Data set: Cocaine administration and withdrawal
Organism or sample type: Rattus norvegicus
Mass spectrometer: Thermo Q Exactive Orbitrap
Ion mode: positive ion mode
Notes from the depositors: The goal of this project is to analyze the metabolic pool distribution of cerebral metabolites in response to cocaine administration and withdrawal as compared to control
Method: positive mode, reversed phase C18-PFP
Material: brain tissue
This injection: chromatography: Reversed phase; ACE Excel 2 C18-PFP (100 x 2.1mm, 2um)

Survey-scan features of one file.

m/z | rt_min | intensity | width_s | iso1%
768.9 | 3.34 | 4.5e4 | 3 | 77
214.0 | 3.35 | 6.7e4 | 4 | -
807.9 | 3.35 | 4.5e4 | 3 | -
809.9 | 3.35 | 4.4e4 | 5 | -
727.7 | 3.35 | 3.9e4 | 4 | -
838.3 | 3.35 | 3.9e4 | 5 | -
820.1 | 3.35 | 3.5e4 | 2 | 67
782.6 | 3.35 | 1.3e5 | 2 | -
794.0 | 3.35 | 8.5e4 | 3 | -
934.3 | 3.35 | 6.7e4 | 4 | -
278.0 | 3.35 | 6.3e4 | 2 | -
635.4 | 3.35 | 5.7e4 | 4 | -
173.1 | 3.35 | 5.4e4 | 31 | -
859.0 | 3.35 | 4.8e4 | 3 | -
301.2 | 3.35 | 4.2e4 | 4 | -
846.3 | 3.35 | 3.9e4 | 7 | -
801.1 | 3.35 | 3.8e4 | 4 | -
150.2 | 3.36 | 1.3e5 | 3 | -
818.3 | 3.36 | 5.6e4 | 4 | -
280.2 | 3.36 | 4.8e4 | 3 | -
677.4 | 3.36 | 3.3e4 | 3 | 56
925.5 | 3.37 | 1.3e5 | 2 | -
813.6 | 3.37 | 1.1e5 | 3 | -
682.4 | 3.37 | 4.2e4 | 2 | -
594.4 | 3.37 | 3.6e4 | 3 | 43
788.7 | 3.38 | 1.1e5 | 3 | -
924.6 | 3.38 | 9.8e4 | 3 | -
707.4 | 3.38 | 9.6e4 | 3 | -
197.1 | 3.38 | 9.5e4 | 5 | -
702.7 | 3.38 | 8.4e4 | 3 | 42
789.3 | 3.38 | 6.6e4 | 4 | -
831.6 | 3.38 | 6.3e4 | 1 | -
826.0 | 3.38 | 5.9e4 | 6 | 65
835.1 | 3.38 | 4.5e4 | 9 | -
787.6 | 3.38 | 4.3e4 | 5 | -
343.2 | 3.38 | 3.8e4 | 3 | -
839.6 | 3.38 | 8.7e4 | 2 | 41
787.4 | 3.38 | 4.9e4 | 5 | -
645.0 | 3.38 | 4.0e4 | 4 | -
192.1 | 3.38 | 3.7e4 | 3 | -
811.0 | 3.38 | 3.5e4 | 5 | -
175.0 | 3.38 | 3.4e4 | 15 | -
802.5 | 3.39 | 1.2e5 | 2 | 69
859.9 | 3.39 | 8.0e4 | 3 | -
95.5 | 3.39 | 5.7e4 | 5 | -
897.3 | 3.39 | 3.8e4 | 4 | -
607.8 | 3.39 | 3.6e4 | 4 | -
893.3 | 3.39 | 3.6e4 | 5 | -
792.5 | 3.39 | 3.4e4 | 7 | -
313.2 | 3.40 | 1.4e5 | 2 | -
837.8 | 3.40 | 1.1e5 | 3 | 83
896.7 | 3.40 | 9.5e4 | 4 | -
756.6 | 3.40 | 8.9e4 | 2 | -
948.4 | 3.40 | 7.8e4 | 2 | 70
874.6 | 3.40 | 6.5e4 | 2 | -
895.9 | 3.40 | 4.9e4 | 3 | -
212.3 | 3.40 | 3.5e4 | 9 | -
757.5 | 3.40 | 8.7e4 | 3 | -
656.3 | 3.40 | 6.1e4 | 2 | 34
886.1 | 3.40 | 3.4e4 | 3 | 62
971.5 | 3.41 | 6.0e4 | 2 | 51
828.5 | 3.41 | 5.3e4 | 3 | 41
628.2 | 3.41 | 5.2e4 | 3 | 25
962.6 | 3.41 | 3.7e4 | 5 | -
887.9 | 3.41 | 3.5e4 | 4 | -
883.8 | 3.41 | 3.4e4 | 5 | -
184.2 | 3.42 | 1.2e5 | 3 | -
791.4 | 3.42 | 8.4e4 | 2 | -
846.9 | 3.42 | 4.8e4 | 4 | -
292.2 | 3.42 | 3.9e4 | 2 | -
563.1 | 3.42 | 3.8e4 | 2 | -
819.2 | 3.42 | 3.7e4 | 3 | -
956.5 | 3.42 | 3.6e4 | 5 | 58
244.2 | 3.42 | 5.2e4 | 2 | -
945.1 | 3.42 | 4.1e4 | 5 | 53
740.2 | 3.42 | 4.0e4 | 7 | -
355.4 | 3.42 | 3.8e4 | 3 | -
584.4 | 3.42 | 3.8e4 | 2 | -
947.8 | 3.42 | 3.6e4 | 5 | -
377.2 | 3.43 | 7.0e4 | 2 | -
923.2 | 3.43 | 6.8e4 | 3 | -
739.9 | 3.43 | 3.7e4 | 4 | -
355.0 | 3.43 | 3.7e4 | 2 | -
889.7 | 3.43 | 3.7e4 | 3 | -
926.0 | 3.43 | 3.5e4 | 2 | 77
346.1 | 3.43 | 3.5e4 | 3 | -
263.9 | 3.44 | 1.5e5 | 2 | 25
881.8 | 3.44 | 1.4e5 | 3 | 61
918.4 | 3.44 | 7.1e4 | 4 | -
898.2 | 3.44 | 6.2e4 | 4 | -
372.3 | 3.44 | 5.2e4 | 3 | -
940.9 | 3.44 | 4.9e4 | 3 | -
475.4 | 3.45 | 1.3e5 | 2 | 32
919.2 | 3.45 | 6.9e4 | 7 | 42
975.6 | 3.45 | 4.3e4 | 6 | -
928.6 | 3.45 | 3.7e4 | 3 | -
881.1 | 3.45 | 6.2e4 | 3 | -
698.9 | 3.45 | 5.5e4 | 4 | 68
752.2 | 3.45 | 3.8e4 | 3 | -
873.3 | 3.45 | 3.8e4 | 3 | -
719.9 | 3.46 | 1.1e5 | 2 | -
876.8 | 3.46 | 1.0e5 | 2 | -
581.2 | 3.46 | 5.2e4 | 2 | -
885.0 | 3.46 | 5.0e4 | 5 | 55
888.5 | 3.46 | 5.0e4 | 2 | -
880.7 | 3.46 | 4.3e4 | 4 | -
970.3 | 3.46 | 4.2e4 | 3 | -
955.8 | 3.46 | 3.8e4 | 4 | -
911.7 | 3.47 | 8.0e4 | 3 | -
208.2 | 3.47 | 7.3e4 | 3 | -
729.7 | 3.47 | 4.7e4 | 2 | -
931.1 | 3.47 | 4.5e4 | 6 | 62
952.0 | 3.47 | 4.4e4 | 4 | -
904.7 | 3.47 | 3.9e4 | 2 | -
622.3 | 3.47 | 3.7e4 | 2 | -
696.9 | 3.47 | 1.4e5 | 2 | -
746.5 | 3.47 | 6.3e4 | 4 | -
974.8 | 3.47 | 4.9e4 | 3 | -
916.8 | 3.47 | 4.4e4 | 7 | -
734.4 | 3.47 | 3.8e4 | 2 | -
748.7 | 3.47 | 3.6e4 | 2 | -
911.1 | 3.47 | 3.3e4 | 5 | -
652.3 | 3.48 | 1.6e5 | 2 | 34
849.7 | 3.48 | 1.2e5 | 2 | -
726.5 | 3.48 | 5.3e4 | 4 | -
327.2 | 3.48 | 4.7e4 | 3 | -
709.3 | 3.48 | 4.1e4 | 6 | -
984.8 | 3.48 | 4.0e4 | 2 | -
758.4 | 3.48 | 4.0e4 | 3 | -
976.6 | 3.48 | 3.7e4 | 3 | -
166.2 | 3.49 | 1.1e5 | 3 | -
689.5 | 3.49 | 7.7e4 | 1 | 34
725.4 | 3.49 | 5.6e4 | 6 | -
352.2 | 3.49 | 5.1e4 | 2 | -
316.0 | 3.49 | 4.0e4 | 5 | -
929.4 | 3.49 | 3.9e4 | 7 | -
635.4 | 3.49 | 3.4e4 | 3 | -
130.3 | 3.49 | 1.2e5 | 2 | -
606.9 | 3.49 | 9.5e4 | 3 | -
449.8 | 3.49 | 7.6e4 | 3 | -
580.1 | 3.49 | 6.4e4 | 2 | -
704.1 | 3.49 | 6.3e4 | 2 | 48
446.9 | 3.49 | 6.0e4 | 4 | -
425.2 | 3.49 | 5.2e4 | 3 | -
741.5 | 3.49 | 4.5e4 | 3 | -
314.2 | 3.49 | 3.4e4 | 5 | -
884.5 | 3.50 | 1.1e5 | 2 | -
598.9 | 3.50 | 9.5e4 | 2 | -
882.4 | 3.50 | 7.7e4 | 4 | -
310.1 | 3.50 | 6.7e4 | 2 | -
133.2 | 3.50 | 6.3e4 | 4 | -
311.1 | 3.50 | 5.2e4 | 2 | -
427.2 | 3.50 | 5.0e4 | 3 | -
313.0 | 3.50 | 4.8e4 | 4 | -
741.9 | 3.50 | 4.6e4 | 3 | -
795.9 | 3.50 | 4.1e4 | 4 | -
240.1 | 3.50 | 4.0e4 | 3 | -
830.0 | 3.50 | 3.9e4 | 3 | -
924.7 | 3.50 | 3.9e4 | 4 | -
831.1 | 3.50 | 3.8e4 | 7 | -
783.3 | 3.50 | 3.6e4 | 2 | -
468.3 | 3.50 | 3.6e4 | 4 | -
417.3 | 3.50 | 3.4e4 | 3 | -
735.4 | 3.50 | 3.4e4 | 6 | -
727.5 | 3.50 | 3.3e4 | 5 | -
376.6 | 3.51 | 1.5e5 | 3 | -
383.9 | 3.51 | 1.4e5 | 2 | 36
593.9 | 3.51 | 1.3e5 | 2 | -
136.2 | 3.51 | 1.3e5 | 3 | -
270.1 | 3.51 | 1.2e5 | 2 | -
449.0 | 3.51 | 1.2e5 | 3 | -
603.0 | 3.51 | 9.3e4 | 3 | -
731.8 | 3.51 | 9.1e4 | 4 | -
767.7 | 3.51 | 9.1e4 | 2 | -
605.9 | 3.51 | 9.1e4 | 2 | -
241.0 | 3.51 | 8.9e4 | 2 | 27
314.9 | 3.51 | 8.6e4 | 3 | -
312.0 | 3.51 | 8.2e4 | 2 | -
776.6 | 3.51 | 8.1e4 | 3 | 68
657.8 | 3.51 | 7.6e4 | 4 | -
925.1 | 3.51 | 7.4e4 | 4 | -
423.2 | 3.51 | 7.2e4 | 3 | -
765.3 | 3.51 | 5.5e4 | 2 | -
803.1 | 3.51 | 5.5e4 | 3 | -
611.9 | 3.51 | 5.4e4 | 4 | -
677.9 | 3.51 | 4.5e4 | 3 | -
271.1 | 3.51 | 4.4e4 | 2 | -
771.8 | 3.51 | 4.4e4 | 2 | -
746.8 | 3.51 | 4.3e4 | 2 | 61
424.2 | 3.51 | 4.3e4 | 3 | -
298.0 | 3.51 | 4.2e4 | 5 | -
296.1 | 3.51 | 4.2e4 | 2 | -
745.2 | 3.51 | 4.1e4 | 3 | -
450.8 | 3.51 | 4.0e4 | 3 | -
752.8 | 3.51 | 3.9e4 | 2 | -
834.1 | 3.51 | 3.8e4 | 6 | 55
691.3 | 3.51 | 3.8e4 | 1 | -
759.5 | 3.51 | 3.6e4 | 5 | 74
179.3 | 3.51 | 1.1e5 | 2 | -
134.3 | 3.51 | 1.1e5 | 3 | -
202.1 | 3.51 | 1.0e5 | 4 | -
784.6 | 3.51 | 1.0e5 | 3 | -
448.1 | 3.51 | 9.9e4 | 3 | -
446.0 | 3.51 | 9.6e4 | 3 | -
250.1 | 3.51 | 9.0e4 | 2 | -
255.2 | 3.51 | 7.6e4 | 3 | -
603.8 | 3.51 | 7.0e4 | 3 | -
604.9 | 3.51 | 6.9e4 | 2 | -
579.1 | 3.51 | 6.7e4 | 2 | -
632.5 | 3.51 | 5.8e4 | 3 | -
959.8 | 3.51 | 5.8e4 | 4 | -
766.5 | 3.51 | 5.2e4 | 3 | -
331.2 | 3.51 | 4.8e4 | 2 | -
436.9 | 3.51 | 4.4e4 | 4 | -
762.5 | 3.51 | 3.5e4 | 3 | -
862.3 | 3.51 | 3.5e4 | 6 | -
426.2 | 3.51 | 3.4e4 | 3 | -
609.8 | 3.51 | 3.3e4 | 4 | -
593.0 | 3.52 | 9.1e4 | 2 | -
785.1 | 3.52 | 7.9e4 | 3 | 55
415.2 | 3.52 | 7.4e4 | 3 | 43
589.3 | 3.52 | 7.1e4 | 3 | 36
249.4 | 3.52 | 5.8e4 | 3 | -
607.8 | 3.52 | 5.7e4 | 4 | -
758.9 | 3.52 | 5.1e4 | 2 | -
613.1 | 3.52 | 4.8e4 | 2 | -
215.1 | 3.52 | 4.6e4 | 4 | -
89.3 | 3.52 | 4.3e4 | 77 | -
445.0 | 3.52 | 4.3e4 | 4 | -
599.9 | 3.52 | 4.0e4 | 2 | -
256.1 | 3.52 | 3.9e4 | 3 | -
827.1 | 3.52 | 3.7e4 | 3 | -
670.8 | 3.52 | 3.6e4 | 2 | -
251.2 | 3.52 | 3.5e4 | 3 | -
289.1 | 3.53 | 4.5e4 | 3 | -
919.9 | 3.53 | 4.4e4 | 5 | -
690.9 | 3.53 | 3.8e4 | 2 | -
923.4 | 3.53 | 3.8e4 | 4 | -
816.7 | 3.53 | 3.3e4 | 3 | -
588.4 | 3.53 | 9.2e4 | 2 | -
117.2 | 3.53 | 4.0e4 | 4 | -
319.4 | 3.53 | 3.5e4 | 2 | -
350.2 | 3.53 | 3.3e4 | 2 | 33
859.8 | 3.54 | 1.1e5 | 3 | 33
851.3 | 3.54 | 9.2e4 | 2 | 30
260.1 | 3.54 | 8.1e4 | 2 | -
214.0 | 3.54 | 6.7e4 | 2 | -
188.0 | 3.54 | 4.3e4 | 6 | -
860.3 | 3.55 | 4.6e4 | 3 | 77
859.4 | 3.55 | 4.6e4 | 3 | -
847.4 | 3.55 | 4.4e4 | 3 | -
696.4 | 3.55 | 1.0e5 | 2 | -
962.8 | 3.55 | 3.7e4 | 5 | -
686.1 | 3.55 | 3.5e4 | 3 | -
895.7 | 3.56 | 7.5e4 | 3 | -
818.3 | 3.56 | 6.4e4 | 4 | -
817.2 | 3.56 | 4.8e4 | 5 | -
896.1 | 3.57 | 8.2e4 | 4 | -
218.0 | 3.57 | 7.7e4 | 6 | -
817.7 | 3.57 | 6.7e4 | 2 | -
631.0 | 3.57 | 5.6e4 | 3 | -
902.5 | 3.57 | 5.3e4 | 2 | 85
329.4 | 3.57 | 4.2e4 | 13 | -
390.3 | 3.57 | 9.1e4 | 2 | 37
970.5 | 3.57 | 5.9e4 | 5 | -
399.3 | 3.57 | 4.8e4 | 2 | -
389.3 | 3.58 | 1.2e5 | 2 | -
971.0 | 3.58 | 5.9e4 | 3 | -
814.2 | 3.58 | 5.0e4 | 2 | 61
687.4 | 3.58 | 3.7e4 | 3 | -
261.2 | 3.58 | 3.5e4 | 2 | -
208.1 | 3.59 | 5.7e4 | 3 | -
209.1 | 3.59 | 3.9e4 | 13 | -
810.9 | 3.59 | 3.6e4 | 5 | -
621.2 | 3.59 | 3.3e4 | 3 | -
848.1 | 3.59 | 6.3e4 | 3 | -
557.6 | 3.59 | 4.1e4 | 3 | -
769.8 | 3.59 | 3.4e4 | 4 | -
764.3 | 3.60 | 1.5e5 | 2 | 31
970.0 | 3.60 | 6.7e4 | 3 | -
835.4 | 3.60 | 4.9e4 | 3 | 64
372.2 | 3.60 | 4.6e4 | 3 | -
260.1 | 3.60 | 4.3e4 | 4 | -
842.2 | 3.60 | 4.3e4 | 2 | -
810.4 | 3.60 | 3.5e4 | 3 | -
306.2 | 3.61 | 9.5e4 | 2 | 26
854.0 | 3.61 | 8.7e4 | 4 | -
343.2 | 3.61 | 7.9e4 | 2 | -
668.9 | 3.61 | 6.6e4 | 3 | -
204.2 | 3.61 | 1.1e5 | 3 | -
370.8 | 3.61 | 1.1e5 | 1 | -
760.1 | 3.61 | 5.5e4 | 2 | -
304.2 | 3.61 | 5.0e4 | 3 | -
224.1 | 3.61 | 4.8e4 | 6 | -
961.1 | 3.61 | 3.5e4 | 5 | -
847.4 | 3.61 | 3.5e4 | 4 | -
907.1 | 3.61 | 3.3e4 | 3 | -
96.1 | 3.62 | 1.5e5 | 4 | -
807.6 | 3.62 | 1.3e5 | 3 | -
740.4 | 3.62 | 7.2e4 | 2 | 36
869.0 | 3.62 | 5.0e4 | 2 | 47
803.9 | 3.62 | 4.8e4 | 4 | -
972.5 | 3.62 | 4.3e4 | 5 | -
933.3 | 3.62 | 3.6e4 | 6 | -
290.2 | 3.62 | 3.5e4 | 2 | -
862.8 | 3.62 | 3.3e4 | 3 | -
921.3 | 3.63 | 1.0e5 | 3 | 89
688.5 | 3.64 | 6.9e4 | 3 | 41
690.8 | 3.64 | 6.0e4 | 3 | -
371.2 | 3.64 | 4.0e4 | 6 | -
812.8 | 3.64 | 3.9e4 | 3 | -
852.6 | 3.64 | 9.5e4 | 4 | -
928.8 | 3.64 | 7.1e4 | 2 | -
951.4 | 3.64 | 5.9e4 | 3 | -
377.2 | 3.64 | 5.4e4 | 2 | -
843.9 | 3.64 | 5.4e4 | 4 | 55
824.2 | 3.64 | 5.3e4 | 7 | -
905.5 | 3.64 | 5.0e4 | 4 | 66
860.9 | 3.64 | 5.0e4 | 2 | -
897.1 | 3.64 | 4.4e4 | 2 | 65
973.5 | 3.64 | 4.3e4 | 3 | -
927.9 | 3.64 | 3.9e4 | 4 | -
861.4 | 3.64 | 3.3e4 | 7 | -
920.6 | 3.65 | 1.5e5 | 4 | -
952.1 | 3.65 | 1.0e5 | 2 | -
892.4 | 3.65 | 8.8e4 | 5 | -
914.0 | 3.65 | 7.1e4 | 5 | 57
745.5 | 3.65 | 6.7e4 | 4 | -
861.9 | 3.65 | 4.5e4 | 4 | -
714.4 | 3.65 | 4.5e4 | 3 | -
891.7 | 3.66 | 9.6e4 | 2 | -
162.0 | 3.66 | 6.2e4 | 17 | -
813.5 | 3.66 | 5.2e4 | 4 | -
855.0 | 3.66 | 3.9e4 | 8 | -
797.3 | 3.66 | 3.8e4 | 2 | -
635.8 | 3.67 | 6.7e4 | 3 | 33
394.2 | 3.67 | 6.1e4 | 2 | -
95.5 | 3.67 | 5.9e4 | 2 | -
668.7 | 3.67 | 3.9e4 | 3 | -
212.2 | 3.67 | 3.9e4 | 4 | -
235.1 | 3.67 | 3.8e4 | 3 | -
855.5 | 3.67 | 3.6e4 | 5 | -
730.7 | 3.68 | 6.0e4 | 2 | -
669.2 | 3.68 | 4.0e4 | 3 | -
362.2 | 3.68 | 3.5e4 | 2 | -
392.8 | 3.68 | 1.2e5 | 2 | -
460.4 | 3.68 | 5.9e4 | 2 | 44
384.3 | 3.68 | 5.1e4 | 2 | -
704.3 | 3.68 | 4.4e4 | 3 | -
784.3 | 3.68 | 4.3e4 | 2 | -
736.5 | 3.68 | 3.8e4 | 3 | -
403.7 | 3.68 | 3.6e4 | 2 | -
352.3 | 3.69 | 9.1e4 | 3 | 34
938.6 | 3.69 | 8.4e4 | 2 | -
834.8 | 3.69 | 7.6e4 | 4 | -
207.0 | 3.69 | 3.7e4 | 12 | -
936.2 | 3.69 | 3.6e4 | 3 | -
443.3 | 3.69 | 3.3e4 | 4 | -
850.0 | 3.69 | 3.3e4 | 6 | -
540.4 | 3.70 | 5.1e4 | 3 | 53
903.2 | 3.70 | 4.2e4 | 5 | -
797.7 | 3.70 | 3.6e4 | 3 | 71
940.7 | 3.70 | 3.3e4 | 4 | -
954.1 | 3.71 | 4.1e4 | 2 | -
820.0 | 3.71 | 7.9e4 | 2 | -
909.7 | 3.71 | 6.8e4 | 2 | -
103.2 | 3.71 | 6.8e4 | 133 | -
382.1 | 3.71 | 5.8e4 | 2 | -
682.5 | 3.72 | 5.1e4 | 6 | -
843.4 | 3.72 | 3.6e4 | 3 | -
984.7 | 3.72 | 3.4e4 | 7 | -
121.2 | 3.72 | 3.3e4 | 8 | -
168.1 | 3.73 | 1.3e5 | 3 | -
902.5 | 3.73 | 1.1e5 | 5 | -
901.5 | 3.73 | 1.1e5 | 4 | -
416.0 | 3.73 | 9.2e4 | 2 | -
297.8 | 3.73 | 6.5e4 | 2 | -
828.5 | 3.73 | 4.9e4 | 2 | -
827.7 | 3.73 | 4.8e4 | 3 | -
396.3 | 3.73 | 4.1e4 | 2 | -
400.1 | 3.73 | 3.8e4 | 2 | -
429.2 | 3.73 | 3.5e4 | 3 | -
805.8 | 3.73 | 3.4e4 | 3 | -
172.1 | 3.74 | 1.5e5 | 2 | -
866.8 | 3.74 | 1.1e5 | 2 | 33
183.0 | 3.74 | 1.0e5 | 4 | -
301.2 | 3.74 | 9.6e4 | 3 | 28
430.0 | 3.74 | 9.3e4 | 2 | 45
359.2 | 3.74 | 7.6e4 | 2 | -
414.6 | 3.74 | 7.2e4 | 3 | -
395.2 | 3.74 | 7.1e4 | 3 | -
407.1 | 3.74 | 6.8e4 | 2 | -
431.0 | 3.74 | 6.7e4 | 3 | -
406.2 | 3.74 | 5.8e4 | 2 | -
363.3 | 3.74 | 4.8e4 | 2 | -
408.2 | 3.74 | 4.4e4 | 2 | -
373.1 | 3.74 | 4.0e4 | 2 | -
431.9 | 3.74 | 3.9e4 | 2 | -
482.3 | 3.74 | 3.9e4 | 2 | -
409.1 | 3.74 | 3.8e4 | 2 | 44
